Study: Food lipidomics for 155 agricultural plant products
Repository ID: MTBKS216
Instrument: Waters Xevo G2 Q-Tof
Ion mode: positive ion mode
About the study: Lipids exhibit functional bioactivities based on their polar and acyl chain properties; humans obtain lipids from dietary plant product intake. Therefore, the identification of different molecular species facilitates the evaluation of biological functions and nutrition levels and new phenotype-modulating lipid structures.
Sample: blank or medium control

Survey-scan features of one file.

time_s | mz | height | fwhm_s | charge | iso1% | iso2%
558 | 796.744 | 3.3e2 | 2 | - | - | -
558 | 139.122 | 4.9e2 | 2 | - | - | -
558 | 301.222 | 4.7e2 | 3 | - | - | -
558 | 207.164 | 3.4e2 | 1 | - | - | -
558 | 280.160 | 2.3e2 | 2 | - | - | -
558 | 171.146 | 6.1e2 | 4 | - | - | -
558 | 427.381 | 6.1e2 | 3 | - | - | -
559 | 867.805 | 3.7e2 | 2 | - | - | -
559 | 839.772 | 2.8e2 | 2 | - | - | -
559 | 129.106 | 3.0e2 | 3 | - | - | -
559 | 131.037 | 2.6e2 | 2 | - | - | -
559 | 309.223 | 2.3e2 | 1 | - | - | -
559 | 209.158 | 2.3e2 | 2 | - | - | -
559 | 149.026 | 6.2e2 | 3 | - | - | -
559 | 225.189 | 3.4e2 | 2 | - | - | -
560 | 155.116 | 3.1e2 | 3 | - | - | -
560 | 151.124 | 6.0e2 | 4 | - | - | -
560 | 904.840 | 5.0e2 | 3 | - | - | -
560 | 156.137 | 2.7e2 | 3 | - | - | -
560 | 142.122 | 2.2e2 | 4 | - | - | -
560 | 111.095 | 3.3e2 | 7 | - | - | -
560 | 199.165 | 3.2e2 | 4 | - | - | -
560 | 714.511 | 2.2e2 | 2 | - | - | -
561 | 235.172 | 3.0e2 | 2 | - | - | -
561 | 206.153 | 2.0e2 | 4 | - | - | -
561 | 207.160 | 3.9e2 | 3 | - | - | -
561 | 878.824 | 4.6e2 | 3 | 1 | 57 | -
562 | 904.820 | 6.6e2 | 2 | 1 | 34 | -
562 | 436.345 | 2.9e2 | 2 | - | - | -
562 | 301.213 | 5.8e2 | 8 | - | - | -
562 | 420.309 | 2.4e2 | 2 | - | - | -
562 | 128.108 | 4.2e2 | 9 | - | - | -
562 | 165.133 | 2.4e2 | 1 | - | - | -
562 | 904.866 | 2.3e2 | 2 | - | - | -
563 | 249.150 | 2.9e2 | 2 | - | - | -
563 | 137.104 | 2.3e2 | 4 | - | - | -
563 | 139.048 | 3.3e2 | 2 | - | - | -
563 | 338.349 | 5.0e2 | 2 | - | - | -
563 | 450.359 | 3.3e2 | 2 | - | - | -
563 | 866.794 | 2.7e2 | 3 | - | - | -
563 | 191.071 | 2.2e2 | 4 | - | - | -
563 | 880.812 | 2.5e2 | 5 | - | - | -
563 | 905.821 | 2.4e2 | 2 | - | - | -
563 | 850.771 | 2.1e2 | 2 | - | - | -
564 | 237.181 | 2.6e2 | 4 | - | - | -
564 | 209.082 | 2.9e2 | 5 | - | - | -
564 | 251.185 | 3.7e2 | 3 | - | - | -
564 | 197.164 | 3.6e2 | 2 | - | - | -
564 | 450.363 | 2.0e2 | 2 | - | - | -
564 | 824.777 | 4.2e2 | 2 | - | - | -
564 | 867.821 | 3.9e2 | 3 | - | - | -
564 | 171.131 | 3.6e2 | 1 | - | - | -
564 | 125.109 | 2.7e2 | 4 | - | - | -
564 | 796.731 | 2.1e2 | 1 | - | - | -
565 | 285.216 | 2.4e2 | 1 | - | - | -
565 | 219.174 | 2.2e2 | 2 | - | - | -
565 | 836.781 | 3.6e2 | 1 | - | - | -
565 | 157.090 | 2.9e2 | 2 | - | - | -
565 | 167.035 | 4.1e2 | 2 | - | - | -
565 | 207.151 | 3.2e2 | 3 | - | - | -
566 | 413.265 | 3.6e2 | 2 | - | - | -
566 | 338.350 | 2.6e2 | 2 | - | - | -
566 | 183.150 | 5.9e2 | 5 | - | - | -
566 | 251.189 | 4.1e2 | 2 | - | - | -
566 | 241.195 | 3.9e2 | 1 | - | - | -
566 | 114.092 | 1.9e2 | 2 | - | - | -
566 | 129.105 | 4.8e2 | 4 | - | - | -
566 | 905.866 | 2.7e2 | 3 | - | - | -
567 | 824.767 | 2.1e2 | 2 | - | - | -
567 | 151.122 | 6.0e2 | 1 | - | - | -
567 | 199.172 | 4.3e2 | 4 | - | - | -
567 | 111.091 | 3.9e2 | 1 | - | - | -
567 | 158.156 | 2.4e2 | 5 | - | - | -
567 | 241.202 | 2.4e2 | 3 | - | - | -
568 | 170.153 | 4.1e2 | 3 | - | - | -
568 | 837.773 | 3.0e2 | 2 | - | - | -
568 | 156.141 | 2.1e2 | 2 | - | - | -
568 | 195.123 | 3.2e2 | 1 | - | - | -
568 | 427.389 | 3.9e2 | 4 | - | - | -
568 | 125.107 | 3.0e2 | 2 | - | - | -
568 | 158.150 | 2.4e2 | 4 | - | - | -
569 | 207.158 | 3.9e2 | 2 | - | - | -
569 | 904.857 | 2.2e2 | 2 | - | - | -
569 | 156.113 | 2.1e2 | 2 | - | - | -
569 | 206.152 | 2.9e2 | 1 | - | - | -
569 | 419.322 | 2.2e2 | 2 | - | - | -
569 | 279.166 | 3.3e2 | 3 | - | - | -
569 | 866.830 | 3.3e2 | 2 | - | - | -
569 | 137.107 | 3.1e2 | 3 | - | - | -
570 | 301.215 | 6.7e2 | 1 | - | - | -
570 | 392.290 | 6.3e2 | 6 | - | - | -
570 | 199.171 | 3.4e2 | 2 | - | - | -
570 | 139.042 | 4.2e2 | 2 | - | - | -
570 | 171.103 | 2.6e2 | 2 | - | - | -
570 | 183.149 | 5.6e2 | 3 | - | - | -
570 | 155.116 | 4.8e2 | 3 | - | - | -
571 | 125.105 | 3.9e2 | 2 | - | - | -
571 | 167.030 | 5.7e2 | 2 | - | - | -
571 | 301.210 | 5.3e2 | 2 | - | - | -
571 | 428.378 | 3.2e2 | 2 | - | - | -
